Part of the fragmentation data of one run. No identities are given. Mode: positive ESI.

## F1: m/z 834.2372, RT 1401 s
355.0696|1.000 / 221.0841|0.744 / 281.0508|0.687 / 357.0671|0.686 / 356.0700|0.527 / 149.0446|0.442 / 341.0170|0.319 / 299.0613|0.317 / 283.0480|0.288 / 282.0513|0.260 / 147.0654|0.259 / 417.0344|0.213 / 285.0092|0.210 / 343.0151|0.207 / 415.0363|0.196 / 225.0426|0.193 / 266.9987|0.183 / 222.0846|0.182 / 223.0804|0.169 / 342.0174|0.153 / 239.0946|0.141 / 207.0322|0.132

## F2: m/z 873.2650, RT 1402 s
813.7684|1.000 / 814.6915|0.360 / 689.7619|0.304 / 842.7833|0.295 / 855.7083|0.236 / 859.1550|0.197 / 564.1818|0.151 / 690.6597|0.132 / 854.8615|0.128 / 754.6498|0.128 / 509.2175|0.116 / 856.6962|0.111 / 710.6480|0.103 / 851.6169|0.103 / 826.7377|0.101 / 811.0802|0.093 / 582.6701|0.089 / 308.9598|0.089 / 506.2454|0.069 / 599.3409|0.069 / 711.6765|0.069 / 732.5403|0.066

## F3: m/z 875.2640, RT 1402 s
816.5549|1.000 / 815.5439|0.845 / 184.1103|0.640 / 281.1127|0.280 / 856.5810|0.250 / 857.6050|0.242 / 528.5991|0.176 / 355.1602|0.166 / 351.7289|0.148 / 803.7281|0.138 / 564.5358|0.128 / 795.4097|0.123 / 689.8649|0.115 / 691.7125|0.111 / 782.7100|0.109 / 860.6895|0.107 / 749.7554|0.096 / 804.5378|0.091 / 546.5534|0.091 / 858.4885|0.078 / 830.4798|0.077 / 823.4708|0.071

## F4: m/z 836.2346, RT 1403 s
357.0675|1.000 / 221.0842|0.640 / 355.0699|0.609 / 356.0700|0.571 / 281.0507|0.512 / 283.0484|0.483 / 149.0445|0.474 / 358.0673|0.403 / 223.0805|0.348 / 282.0519|0.323 / 222.0844|0.305 / 343.0152|0.302 / 417.0335|0.276 / 652.5980|0.271 / 359.0642|0.269 / 147.0654|0.243 / 301.0588|0.217 / 341.0178|0.176 / 299.0612|0.162 / 268.9953|0.147 / 225.0432|0.144 / 285.0086|0.142

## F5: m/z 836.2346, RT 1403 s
357.0940|1.000 / 356.1172|0.575 / 355.1044|0.550 / 358.0650|0.448 / 359.0641|0.294 / 283.0698|0.199 / 505.1216|0.174 / 281.0847|0.167 / 776.6791|0.151 / 431.1169|0.140 / 282.0619|0.119 / 506.1466|0.113 / 507.1469|0.108 / 268.9708|0.088 / 267.0269|0.084 / 819.2627|0.084 / 284.0564|0.073 / 433.1225|0.072 / 432.1025|0.070 / 504.1149|0.066 / 429.1218|0.062 / 430.1238|0.061

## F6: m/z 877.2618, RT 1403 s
184.1279|1.000 / 541.0849|0.979 / 694.5854|0.767 / 817.8958|0.755 / 788.9309|0.385 / 818.7570|0.373 / 859.7841|0.363 / 637.3710|0.341 / 535.2520|0.217 / 479.9204|0.203 / 790.0577|0.183 / 745.5863|0.168 / 740.6992|0.162 / 401.0649|0.159 / 461.0760|0.156 / 858.6570|0.143 / 518.9128|0.141 / 825.4288|0.135 / 603.7350|0.132 / 555.4423|0.127 / 433.1328|0.126 / 353.3997|0.109

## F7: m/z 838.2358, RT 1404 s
654.6155|1.000 / 655.6190|0.681 / 778.6077|0.571 / 357.0677|0.556 / 359.0654|0.416 / 779.6126|0.414 / 358.0678|0.394 / 283.0485|0.334 / 146.9818|0.312 / 223.0809|0.295 / 221.0843|0.287 / 149.0448|0.231 / 356.0706|0.226 / 93.0229|0.192 / 281.0510|0.180 / 343.0155|0.169 / 282.0516|0.169 / 222.0851|0.158 / 184.0733|0.158 / 284.0489|0.156 / 355.0703|0.147 / 301.0588|0.145

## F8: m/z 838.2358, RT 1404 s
778.6284|1.000 / 357.0543|0.116 / 779.5994|0.107 / 358.0511|0.084 / 359.0337|0.067 / 356.0765|0.048 / 355.0522|0.037 / 654.6127|0.036

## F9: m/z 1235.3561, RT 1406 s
1187.2627|1.000 / 1201.0635|0.289 / 355.0225|0.262 / 429.1711|0.238 / 1185.8813|0.169 / 503.0662|0.149 / 431.0948|0.132 / 1185.0419|0.125 / 341.1223|0.111 / 1186.6217|0.105 / 1113.1084|0.093 / 505.1881|0.093 / 503.9730|0.093 / 1202.9482|0.085 / 280.9874|0.085 / 1170.7003|0.070 / 370.9199|0.067 / 430.1559|0.066 / 357.1024|0.066 / 822.1177|0.060 / 299.1498|0.060 / 342.2062|0.060

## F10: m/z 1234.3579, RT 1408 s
1186.1523|1.000 / 1185.0778|0.329 / 355.1600|0.283 / 503.2078|0.276 / 429.1347|0.238 / 430.1157|0.182 / 1200.6071|0.169 / 356.0782|0.142 / 445.7681|0.083 / 504.1783|0.079 / 900.8865|0.073 / 324.9672|0.071 / 341.1412|0.071 / 281.1042|0.063 / 1219.1180|0.062 / 267.2121|0.059 / 285.9861|0.056 / 1144.1212|0.055 / 1056.2102|0.052 / 1213.0470|0.052 / 520.1591|0.051 / 368.9200|0.051

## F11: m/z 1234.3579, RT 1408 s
1185.3710|1.000 / 355.0457|0.688 / 429.1618|0.585 / 503.1376|0.505 / 1184.6375|0.457 / 1199.3218|0.277 / 281.0939|0.188 / 1183.3008|0.099 / 795.5145|0.098 / 371.1620|0.089 / 1012.0253|0.074 / 359.1347|0.067 / 1057.8690|0.059 / 1110.8540|0.057 / 1187.8755|0.055 / 833.7239|0.049 / 1144.3032|0.046 / 577.1430|0.040 / 327.0775|0.040 / 414.9136|0.039 / 1143.2046|0.037 / 725.2643|0.033

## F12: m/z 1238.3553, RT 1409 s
1189.4132|1.000 / 1188.5642|0.727 / 1203.3218|0.639 / 431.1202|0.477 / 430.1422|0.436 / 355.1363|0.314 / 1095.9696|0.260 / 357.1671|0.255 / 1164.0029|0.245 / 1171.7119|0.235 / 1041.1224|0.197 / 505.1764|0.193 / 1135.5382|0.186 / 1115.0208|0.184 / 282.1696|0.176 / 1202.2450|0.169 / 1212.7208|0.159 / 446.9638|0.150 / 341.0381|0.150 / 1219.9900|0.150 / 1187.0698|0.142 / 1069.4543|0.134

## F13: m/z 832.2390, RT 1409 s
355.0700|1.000 / 281.0511|0.536 / 221.0843|0.494 / 341.0177|0.299 / 149.0448|0.240 / 299.0617|0.236 / 415.0367|0.222 / 266.9990|0.151 / 285.0096|0.148 / 147.0656|0.146 / 359.0285|0.134 / 400.9845|0.132 / 225.0430|0.126 / 239.0949|0.094 / 207.0324|0.094 / 326.9656|0.080 / 429.0884|0.059 / 344.9767|0.056 / 418.9948|0.030

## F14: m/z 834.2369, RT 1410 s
355.0697|1.000 / 221.0842|0.769 / 357.0676|0.689 / 281.0509|0.666 / 356.0704|0.467 / 149.0446|0.430 / 341.0172|0.312 / 147.0654|0.307 / 299.0613|0.278 / 282.0517|0.248 / 283.0480|0.237 / 225.0432|0.210 / 266.9987|0.208 / 415.0363|0.198 / 343.0152|0.197 / 184.0728|0.195 / 222.0848|0.192 / 417.0339|0.191 / 285.0095|0.189 / 207.0321|0.166 / 359.0289|0.149 / 239.0945|0.148

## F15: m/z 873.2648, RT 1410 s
813.6985|1.000 / 814.6382|0.796 / 812.8119|0.793 / 856.5139|0.556 / 855.0066|0.540 / 690.5911|0.469 / 563.8316|0.439 / 689.7308|0.439 / 711.0894|0.429 / 550.1912|0.374 / 310.3708|0.355 / 853.9291|0.300 / 831.9122|0.296 / 801.7538|0.282 / 855.8494|0.259 / 772.9200|0.255 / 369.3303|0.242 / 443.3781|0.226 / 851.9207|0.195 / 570.6263|0.189 / 796.5052|0.182 / 756.6591|0.181

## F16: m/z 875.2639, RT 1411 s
815.6494|1.000 / 816.7043|0.953 / 795.6605|0.169 / 692.6703|0.116 / 691.7413|0.102 / 542.4283|0.096 / 849.7446|0.075 / 601.6229|0.067 / 825.7856|0.060 / 576.5079|0.056 / 862.6925|0.056 / 865.5671|0.051 / 857.0087|0.048 / 793.7791|0.044 / 784.6046|0.041 / 651.6691|0.038 / 550.1686|0.036 / 801.1279|0.033 / 821.4962|0.033 / 184.0926|0.031

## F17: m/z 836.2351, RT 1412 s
357.0674|1.000 / 652.6008|0.731 / 221.0844|0.638 / 355.0699|0.515 / 283.0480|0.468 / 149.0447|0.449 / 356.0702|0.446 / 281.0509|0.400 / 184.0734|0.334 / 358.0670|0.323 / 343.0154|0.304 / 223.0810|0.290 / 776.5928|0.287 / 282.0510|0.286 / 417.0354|0.254 / 147.0655|0.239 / 359.0623|0.213 / 301.0591|0.204 / 222.0851|0.202 / 299.0616|0.169 / 225.0427|0.167 / 151.0412|0.154

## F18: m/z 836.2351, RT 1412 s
357.0524|1.000 / 776.5876|0.706 / 356.0612|0.486 / 355.0227|0.472 / 358.0663|0.363 / 777.6310|0.320 / 359.0369|0.293 / 281.0013|0.197 / 283.1408|0.187 / 505.1577|0.159 / 431.0850|0.132 / 507.1278|0.131 / 432.1161|0.109 / 282.0923|0.096 / 506.1688|0.090 / 819.1390|0.087 / 269.0538|0.067 / 579.1959|0.058 / 581.1929|0.057 / 267.0168|0.054 / 285.0890|0.053 / 430.1434|0.051

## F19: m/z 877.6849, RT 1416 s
184.0810|1.000 / 526.3519|0.197 / 590.4453|0.063 / 184.9856|0.059 / 527.3040|0.056 / 817.6055|0.042 / 818.5833|0.031

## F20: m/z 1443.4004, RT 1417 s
1409.3977|1.000 / 1408.5640|0.629 / 429.1365|0.377 / 1407.7466|0.344 / 430.1525|0.239 / 431.0836|0.203 / 355.0383|0.200 / 324.9916|0.149 / 356.0749|0.142 / 1393.0896|0.139 / 503.0926|0.122 / 504.1982|0.106 / 371.1425|0.094 / 1224.1195|0.077 / 519.0275|0.076 / 505.0656|0.076 / 1406.5059|0.067 / 1355.6055|0.063 / 372.1397|0.062 / 1337.1165|0.061 / 577.0880|0.059 / 445.0840|0.056

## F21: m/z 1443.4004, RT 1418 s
1408.3962|1.000 / 1407.6522|0.532 / 429.0938|0.391 / 503.2123|0.335 / 355.0143|0.323 / 430.1101|0.309 / 1354.9738|0.258 / 341.1039|0.250 / 1405.8456|0.201 / 504.1911|0.191 / 356.1205|0.176 / 577.0322|0.149 / 1406.8245|0.135 / 371.0692|0.133 / 445.1113|0.115 / 1392.2092|0.104 / 1278.9880|0.101 / 1390.8497|0.091 / 1218.8950|0.088 / 342.0698|0.082 / 1207.0157|0.079 / 824.7703|0.067

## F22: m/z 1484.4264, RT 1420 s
1397.1790|1.000 / 1396.2990|0.577 / 1449.0928|0.508 / 1466.4690|0.472 / 1309.1934|0.466 / 1292.8765|0.338 / 1307.2748|0.323 / 1381.6626|0.308 / 1323.0300|0.284 / 1468.4592|0.249 / 1190.3395|0.243 / 1021.1993|0.226 / 1412.0078|0.224 / 1219.1475|0.218 / 866.4293|0.209 / 1320.9547|0.205 / 1235.2008|0.197 / 944.1129|0.196 / 1380.7366|0.187 / 1429.7023|0.182 / 691.0074|0.172 / 1200.9005|0.157

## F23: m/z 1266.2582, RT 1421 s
1216.1509|1.000 / 1232.1646|0.685 / 1160.2362|0.460 / 1178.9136|0.410 / 1054.0509|0.332 / 1128.1494|0.327 / 1142.3926|0.308 / 1249.9047|0.291 / 1218.1472|0.279 / 1039.0868|0.238 / 1159.5245|0.232 / 1223.8055|0.217 / 1248.9495|0.210 / 1070.0487|0.191 / 872.7858|0.171 / 1231.1311|0.166 / 906.0159|0.156 / 865.2098|0.140 / 865.9047|0.126 / 808.7380|0.124 / 890.8348|0.122 / 828.3913|0.121

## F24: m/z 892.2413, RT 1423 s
341.0180|1.000 / 355.0704|0.954 / 221.0845|0.673 / 281.0513|0.604 / 359.0287|0.438 / 149.0450|0.342 / 429.0888|0.308 / 225.0432|0.261 / 299.0620|0.244 / 266.9992|0.214 / 285.0098|0.203 / 147.0658|0.202 / 400.9849|0.200 / 415.0373|0.196 / 207.0326|0.183 / 239.0952|0.136 / 326.9662|0.078 / 344.9771|0.053 / 475.0035|0.052 / 295.1033|0.042 / 418.9961|0.040 / 324.9864|0.038

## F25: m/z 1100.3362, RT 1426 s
237.0790|1.000 / 479.4284|0.057 / 669.9408|0.052 / 163.0597|0.051 / 142.8760|0.051 / 686.6284|0.050 / 158.1459|0.048 / 360.7487|0.048 / 374.3593|0.047 / 409.1819|0.047 / 114.8721|0.047 / 826.2227|0.045 / 770.6854|0.044 / 311.1021|0.044 / 134.9202|0.044 / 353.4202|0.043 / 562.2344|0.040 / 386.8952|0.039 / 177.1368|0.038

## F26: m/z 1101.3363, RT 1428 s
1054.3574|1.000 / 1053.4946|0.240 / 237.0586|0.036

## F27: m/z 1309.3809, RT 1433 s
1261.2128|1.000 / 355.0771|0.589 / 1275.1779|0.521 / 429.1689|0.446 / 1260.3900|0.291 / 341.0236|0.191 / 1221.9806|0.181 / 504.9020|0.162 / 503.1707|0.155 / 430.1159|0.136 / 355.9344|0.133 / 1245.0809|0.130 / 1148.0145|0.123 / 1259.7516|0.123 / 357.0877|0.116 / 280.9911|0.100 / 1133.9015|0.096 / 431.1581|0.095 / 1274.1260|0.091 / 445.1213|0.079 / 1131.9480|0.077 / 1147.0078|0.076

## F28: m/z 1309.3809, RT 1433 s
1260.0742|1.000 / 355.0881|0.326 / 429.0975|0.292 / 1274.4287|0.286 / 1220.8751|0.258 / 356.1340|0.234 / 503.1493|0.216 / 430.1594|0.175 / 1258.9515|0.154 / 504.1360|0.113 / 340.9804|0.106 / 281.1253|0.087 / 325.0021|0.071 / 359.0515|0.064 / 1219.9231|0.061 / 415.1195|0.060 / 445.2142|0.059 / 1244.1755|0.059 / 1011.9854|0.053 / 1132.9441|0.052 / 1273.6990|0.046 / 1147.1470|0.045

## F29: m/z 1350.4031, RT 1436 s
1262.2719|1.000 / 916.9568|0.779 / 1333.0605|0.770 / 1292.8468|0.729 / 1247.9452|0.675 / 1174.0231|0.581 / 838.8271|0.528 / 1298.2415|0.496 / 1312.7939|0.495 / 1320.8400|0.478 / 996.8220|0.459 / 1036.2253|0.446 / 1299.3062|0.432 / 1228.9801|0.396 / 461.9593|0.377 / 1223.0782|0.353 / 1294.8066|0.304 / 863.8542|0.277 / 865.0400|0.273 / 1297.0944|0.268 / 1259.8699|0.265 / 739.4036|0.260

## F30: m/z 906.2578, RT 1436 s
341.0172|1.000 / 355.0699|0.947 / 221.0842|0.710 / 281.0508|0.596 / 359.0284|0.408 / 149.0447|0.337 / 429.0876|0.311 / 225.0429|0.307 / 207.0322|0.226 / 299.0615|0.221 / 266.9995|0.199 / 415.0364|0.194 / 400.9849|0.185 / 147.0654|0.184 / 285.0097|0.181 / 239.0947|0.139 / 326.9663|0.085 / 295.1026|0.044 / 475.0009|0.032

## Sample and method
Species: Homo sapiens
Sample: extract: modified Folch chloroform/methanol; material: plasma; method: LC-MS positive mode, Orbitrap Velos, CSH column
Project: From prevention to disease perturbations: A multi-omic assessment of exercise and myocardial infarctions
